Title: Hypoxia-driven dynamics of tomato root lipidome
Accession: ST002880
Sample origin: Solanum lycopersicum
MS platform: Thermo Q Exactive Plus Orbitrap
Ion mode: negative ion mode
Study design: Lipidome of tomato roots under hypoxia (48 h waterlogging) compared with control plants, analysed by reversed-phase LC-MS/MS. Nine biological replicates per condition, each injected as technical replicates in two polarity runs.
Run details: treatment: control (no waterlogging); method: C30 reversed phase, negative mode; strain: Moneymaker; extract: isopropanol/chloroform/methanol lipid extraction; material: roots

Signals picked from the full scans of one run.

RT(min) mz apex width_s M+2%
13.15 700.493 9.7e5 13 9
13.16 745.503 4.4e6 10 12
13.18 712.493 6.7e6 11 10
13.22 742.503 1.7e6 11 12
13.24 782.638 1.7e6 9 12
13.29 100.932 3.4e6 10 -
13.31 756.519 1.4e6 10 10
13.34 840.576 1.4e6 12 16
13.36 847.535 3.5e6 9 14
13.42 814.561 3.3e6 14 15
13.47 112.984 2.6e7 44 -
13.47 700.493 8.8e5 14 10
13.49 133.922 7.0e5 23 -
13.55 100.932 5.0e6 12 -
13.60 740.547 4.1e6 14 12
13.60 160.973 6.6e5 43 -
13.65 159.975 2.7e6 39 1
13.68 158.974 2.3e7 42 -
13.68 116.927 1.4e7 37 -
13.68 144.922 1.3e7 35 -
13.68 132.922 7.7e6 37 -
13.68 116.920 2.8e6 37 15
13.68 113.925 1.2e6 31 -
13.68 118.923 8.8e5 25 -
13.68 133.922 8.8e5 18 -
13.68 101.932 7.8e5 25 -
13.68 134.893 7.5e5 21 -
13.71 115.919 2.4e7 37 7
13.71 100.932 5.9e6 14 -
13.71 212.910 2.1e6 24 -
13.71 117.935 1.5e6 37 -
13.71 114.933 7.4e5 25 -
13.73 145.923 1.5e6 35 -
13.76 258.901 2.5e6 21 -
13.76 200.858 1.4e6 21 -
13.76 156.980 1.2e6 39 12
13.76 113.925 1.1e6 6 -
13.76 159.978 7.7e5 43 -
13.79 759.519 1.5e6 17 12
13.81 726.509 1.4e6 15 11
14.01 802.561 1.8e7 15 12
14.09 823.558 7.6e5 10 16
14.11 786.530 2.9e6 12 11
14.11 961.611 8.9e5 9 20
14.13 112.984 1.9e7 10 -
14.22 828.577 4.9e6 14 13
14.25 575.539 1.6e7 12 7
14.25 643.526 3.5e6 14 8
14.25 574.532 9.7e5 12 -
14.28 689.516 2.3e6 14 16
14.33 100.932 4.3e6 14 -
14.36 112.984 2.6e7 15 -
14.36 116.927 9.3e6 38 -
14.36 116.920 2.0e6 20 -
14.36 258.901 9.0e5 8 -
14.36 721.503 6.9e5 18 -
14.38 797.605 1.5e6 14 13
14.49 116.920 9.4e5 8 -
14.59 714.508 2.6e7 15 11
14.68 112.984 2.0e7 16 -
14.72 740.524 1.5e6 12 13
14.76 537.431 1.1e6 13 9
14.79 816.576 5.8e6 14 14
15.00 842.592 1.6e6 12 15
15.03 709.552 2.9e6 13 11
15.08 100.932 5.5e6 13 -
15.16 258.901 2.2e6 19 -
15.16 200.858 1.3e6 19 -
15.16 117.918 6.6e5 29 -
15.19 134.893 6.5e5 35 -
15.21 112.984 2.6e7 33 -
15.21 100.932 5.8e6 8 -
15.21 101.932 6.9e5 38 -
15.24 735.519 7.4e5 14 10
15.37 728.524 9.0e6 14 11
15.45 740.524 6.6e5 11 11
15.48 100.932 4.6e6 13 -
15.56 112.984 2.7e7 16 -
15.56 799.558 7.9e5 11 13
15.67 804.577 3.5e6 11 13
15.75 100.932 4.7e6 10 -
15.77 521.436 1.3e6 10 7
15.88 830.592 1.7e6 13 13
16.01 117.918 7.1e5 33 -
16.07 258.901 2.7e6 29 -
16.07 114.933 7.2e5 85 -
16.09 100.932 6.2e6 22 -
16.09 116.920 2.9e6 76 -
16.09 200.858 1.5e6 29 -
16.09 133.922 9.9e5 92 -
16.09 134.893 8.2e5 25 -
16.12 142.928 7.4e5 27 -
16.25 716.524 1.1e6 13 10
16.31 830.592 3.0e6 11 14
16.44 100.932 4.2e6 6 -
16.46 818.592 1.5e6 13 16
16.52 113.988 6.6e5 10 -
16.57 100.932 5.9e6 13 -
16.70 113.925 1.2e6 51 -
16.70 101.932 7.6e5 73 -
16.73 100.932 5.9e6 11 -
16.73 117.918 7.0e5 18 -
16.89 742.540 2.9e6 13 11
16.97 100.932 5.7e6 8 -
17.00 116.920 2.7e6 53 -
17.02 133.922 8.9e5 48 -
17.05 100.932 6.1e6 18 -
17.05 113.925 1.2e6 13 -
17.05 142.928 7.0e5 29 -
17.08 117.918 7.3e5 18 -
17.10 114.933 8.1e5 33 -
17.29 117.918 7.2e5 18 -
17.31 113.925 1.3e6 8 -
17.45 117.918 7.8e5 16 -
17.47 112.984 2.9e7 147 -
17.47 100.932 6.6e6 13 -
17.47 133.922 1.0e6 48 -
17.47 101.932 8.6e5 108 -
17.55 118.923 1.2e6 343 -
17.61 116.920 3.0e6 257 -
17.61 113.925 1.3e6 18 -
17.61 142.928 7.7e5 129 -
17.77 100.932 6.2e6 19 -
17.79 145.923 1.7e6 410 -
17.87 117.918 7.9e5 21 -
17.98 100.932 6.1e6 27 -
18.16 200.858 1.9e6 84 -
18.16 259.901 7.2e5 84 -
18.19 258.901 3.6e6 227 -
18.19 593.494 1.5e6 10 8
18.19 134.893 1.4e6 177 -
18.35 932.676 9.3e5 11 18
18.38 112.984 2.9e7 19 -
18.48 133.922 8.9e5 30 -
18.51 113.925 1.2e6 83 -
18.54 100.932 6.1e6 13 -
18.54 117.918 7.3e5 46 -
18.72 112.984 3.1e7 30 -
18.99 133.922 9.2e5 81 -
18.99 113.988 7.3e5 37 -
19.28 770.571 2.0e6 11 14
19.28 117.918 6.9e5 13 -
19.31 142.928 6.7e5 6 -
19.44 212.910 3.6e6 401 -
19.44 117.918 7.4e5 21 -
19.49 100.932 6.2e6 29 -
19.49 142.928 7.0e5 58 -
19.60 100.932 5.8e6 8 -
19.76 577.499 1.1e6 11 10
19.79 541.420 7.3e5 16 -
19.81 112.984 3.2e7 64 -
19.81 100.932 6.0e6 37 -
19.92 117.918 6.8e5 13 -
20.13 117.918 7.0e5 10 -
20.16 796.587 9.5e5 10 12
20.16 101.933 7.1e5 11 -
20.21 113.988 6.5e5 11 -
20.37 100.932 5.9e6 6 -
20.45 117.927 2.1e6 431 -
20.45 114.933 9.2e5 19 -
20.45 101.932 9.0e5 203 -
20.45 117.918 7.7e5 10 -
20.48 115.919 2.7e7 519 -
20.48 116.927 1.7e7 431 -
20.48 132.922 8.5e6 519 3
20.48 100.932 6.8e6 6 -
20.48 133.922 1.0e6 70 -
20.48 142.928 7.5e5 11 -
20.50 158.974 2.6e7 523 3
20.50 144.922 1.4e7 431 -
20.50 159.975 3.1e6 522 -
20.50 117.935 1.9e6 431 -
20.50 100.925 6.5e5 18 -
20.53 113.925 1.4e6 176 -
20.53 682.600 1.4e6 11 11
20.53 156.980 1.3e6 522 -
20.56 117.918 7.4e5 46 -
20.56 142.928 7.4e5 155 -
20.72 114.933 8.0e5 22 -
20.88 685.563 1.7e6 10 11
20.93 112.984 3.2e7 46 -
20.98 886.655 1.0e6 11 17
21.09 114.933 7.0e5 18 -
21.20 100.932 5.8e6 16 -
21.33 114.933 7.8e5 24 -
21.57 798.602 3.6e6 10 13
21.57 176.912 7.4e5 6 -
21.62 100.932 5.4e6 10 -
21.65 112.984 3.1e7 27 -
21.76 117.918 6.4e5 18 -
21.78 100.932 5.3e6 26 -
21.81 112.984 3.1e7 35 -
22.00 726.626 8.2e5 11 13
22.24 569.451 9.3e5 14 7
22.26 114.933 6.6e5 16 -
22.32 100.932 5.3e6 22 -
22.32 116.920 2.5e6 51 -
22.32 117.918 6.4e5 16 -
22.45 824.618 9.9e5 10 17
22.50 100.932 4.8e6 11 -
22.69 812.618 1.6e6 10 15
22.72 100.932 4.8e6 8 -
22.77 114.933 6.4e5 16 -
22.88 710.631 2.8e6 10 11
22.88 778.618 1.1e6 10 12
22.88 824.608 1.0e6 10 19
23.01 114.933 6.9e5 19 -
23.04 100.932 5.2e6 6 -
23.09 713.594 1.3e6 10 11
23.17 914.686 8.2e5 11 22
23.22 113.988 8.1e5 49 -
23.33 100.932 4.8e6 16 -
23.38 113.925 9.4e5 27 -
23.46 226.978 7.2e5 51 -
23.49 100.932 5.1e6 11 -
23.49 114.933 6.6e5 26 -
23.62 857.652 1.4e6 9 18
23.73 826.634 4.2e6 8 15
23.76 100.932 3.1e6 7 -
23.89 100.932 4.5e6 8 -
23.95 133.922 6.7e5 29 -
23.97 115.919 1.8e7 29 8
23.97 144.922 9.4e6 27 4
24.03 100.932 4.6e6 16 -
24.03 116.920 2.0e6 24 19
24.03 113.925 9.1e5 29 -
24.05 116.927 1.2e7 29 -
24.05 132.922 5.8e6 31 -
24.05 212.910 2.9e6 24 -
24.05 117.935 1.5e6 29 -
24.05 145.923 1.1e6 27 -
24.05 258.901 1.0e6 24 -
24.05 134.893 7.5e5 24 -
24.08 112.984 3.7e7 48 -
24.08 118.923 1.0e6 18 -
24.08 226.978 9.7e5 23 -
24.16 113.988 7.8e5 13 -
24.29 857.652 8.5e5 8 17
24.33 149.936 1.1e6 773 -
24.46 112.984 3.2e7 89 -
24.46 212.910 2.0e6 27 -
24.46 118.923 6.4e5 24 -
24.49 116.920 1.7e6 17 -
24.57 597.483 2.5e6 15 -
24.57 840.649 1.1e6 8 16
24.65 116.920 1.5e6 10 -
24.68 134.893 6.5e5 24 -
24.78 859.667 1.3e6 10 18
24.92 113.988 6.9e5 23 -
25.00 116.920 1.3e6 13 -
25.00 226.978 1.1e6 16 -
25.03 212.910 2.4e6 19 -
25.03 117.935 1.1e6 47 -
25.21 854.665 1.2e6 8 15
25.35 116.920 1.2e6 8 -
25.38 694.636 9.9e5 8 -
25.54 132.922 3.5e6 53 -
25.54 248.960 7.4e5 21 -
25.70 134.893 8.8e5 40 -
25.73 116.920 1.1e6 16 -
25.89 248.960 1.4e6 8 -
25.97 887.699 1.2e6 8 19
26.13 222.878 8.0e5 140 -
26.16 116.920 9.6e5 19 -
26.21 116.920 7.9e5 8 -
26.48 248.960 5.3e6 8 1
26.78 100.932 1.3e6 11 -
26.89 113.988 6.4e5 52 -
26.91 132.922 1.7e6 13 -
26.91 100.932 1.2e6 10 -
27.13 941.746 7.3e5 8 23
27.24 100.932 1.1e6 26 -
27.43 113.988 7.0e5 15 -
27.65 100.932 1.0e6 11 -
27.67 112.984 3.1e7 193 -
27.75 113.988 7.1e5 63 -
27.78 100.932 9.3e5 15 -
27.81 969.777 1.1e6 7 22
28.05 100.932 9.1e5 32 -
28.59 100.932 8.0e5 10 -
28.73 113.988 6.4e5 8 -
28.89 248.960 1.3e7 140 1
28.89 271.016 8.1e5 668 -
28.92 100.932 8.2e5 18 -
29.08 100.932 7.8e5 19 -
29.16 197.963 1.4e6 177 -
29.19 112.984 2.4e7 6 -
29.46 209.849 7.6e5 143 -
29.51 212.849 1.0e6 159 -
29.70 210.849 7.3e5 139 -
29.70 206.850 6.6e5 155 -
30.40 181.837 7.8e5 152 32
30.40 179.840 7.8e5 152 -
30.46 197.807 6.0e6 132 -
30.46 199.804 3.0e6 129 23
30.48 195.810 4.9e6 129 -
30.86 369.219 1.1e7 591 4
30.86 415.224 9.1e5 590 -
30.88 113.988 6.8e5 29 -
31.42 339.233 5.4e6 650 4
31.42 383.260 1.3e6 677 -
33.12 112.984 4.0e7 236 -
33.45 226.978 3.0e6 630 -
33.85 112.984 4.2e7 44 -
35.53 112.984 4.5e7 136 -
35.88 113.988 1.0e6 8 -
36.53 112.984 4.4e7 28 -
36.96 112.984 4.5e7 24 -
37.39 112.984 4.5e7 28 -
37.69 113.988 1.1e6 58 -
37.82 552.202 6.4e5 337 -
38.01 112.984 4.6e7 42 -
38.34 551.199 2.2e6 353 -
38.34 231.932 1.5e6 11 -
38.34 437.206 1.1e6 412 -
38.36 235.926 8.7e5 463 -
38.39 180.972 2.1e6 6 -
38.39 236.930 1.1e6 11 -
38.39 316.948 9.2e5 6 -
38.39 233.930 7.0e5 63 -
38.39 230.931 6.4e5 8 -
38.42 128.958 1.1e6 6 -
38.45 125.928 9.0e5 6 -
38.47 116.927 2.8e7 27 -
38.47 117.935 2.3e6 19 -
38.47 160.917 1.3e6 16 -
38.47 100.925 1.0e6 8 25
38.47 142.928 9.8e5 10 -
38.47 117.918 9.5e5 43 -
38.47 228.906 8.6e5 8 -
38.47 156.980 8.3e5 30 -
38.47 312.836 7.9e5 5 -
38.50 144.922 1.9e7 74 -
38.50 100.932 7.8e6 16 -
38.50 258.901 3.9e6 29 -
38.50 116.920 3.5e6 22 -
38.50 274.896 9.5e5 13 -
38.50 101.932 9.4e5 67 -
38.50 259.901 8.4e5 27 -
38.53 222.878 1.9e6 18 -
38.53 220.877 1.3e6 21 -
38.53 219.878 1.3e6 18 -
38.53 216.879 1.1e6 19 -
38.53 336.856 9.0e5 16 35
38.53 190.888 7.8e5 21 -
38.53 224.880 7.7e5 19 -
38.53 218.878 7.1e5 19 -
38.53 221.878 6.9e5 19 -
38.55 114.933 1.3e6 22 -
38.55 133.922 1.1e6 25 -
38.58 142.928 9.7e5 51 -
38.58 100.925 7.9e5 16 -
38.60 146.922 7.0e5 22 -
38.63 113.925 1.5e6 21 -
38.79 113.925 1.3e6 44 -
38.92 114.933 6.7e5 41 -
39.06 100.932 5.3e6 6 -
39.16 100.932 5.6e6 6 -
39.27 100.932 4.9e6 9 -
39.53 113.925 1.1e6 6 -
39.60 100.932 4.9e6 21 -
39.70 113.925 1.3e6 23 -
39.70 146.922 7.3e5 101 -
39.75 133.922 9.0e5 30 -
39.77 117.918 7.1e5 19 -
40.01 142.928 8.3e5 47 -
40.03 117.935 1.0e6 56 -
40.06 113.925 1.3e6 34 -
40.06 117.918 7.7e5 20 -
40.11 114.933 6.5e5 43 -
40.27 100.932 5.2e6 19 -
40.34 117.918 7.0e5 13 -
40.39 100.932 5.3e6 6 -
40.44 142.928 8.8e5 30 -
40.68 100.932 5.9e6 19 -
40.70 113.925 1.3e6 22 -
40.70 117.918 7.5e5 26 -
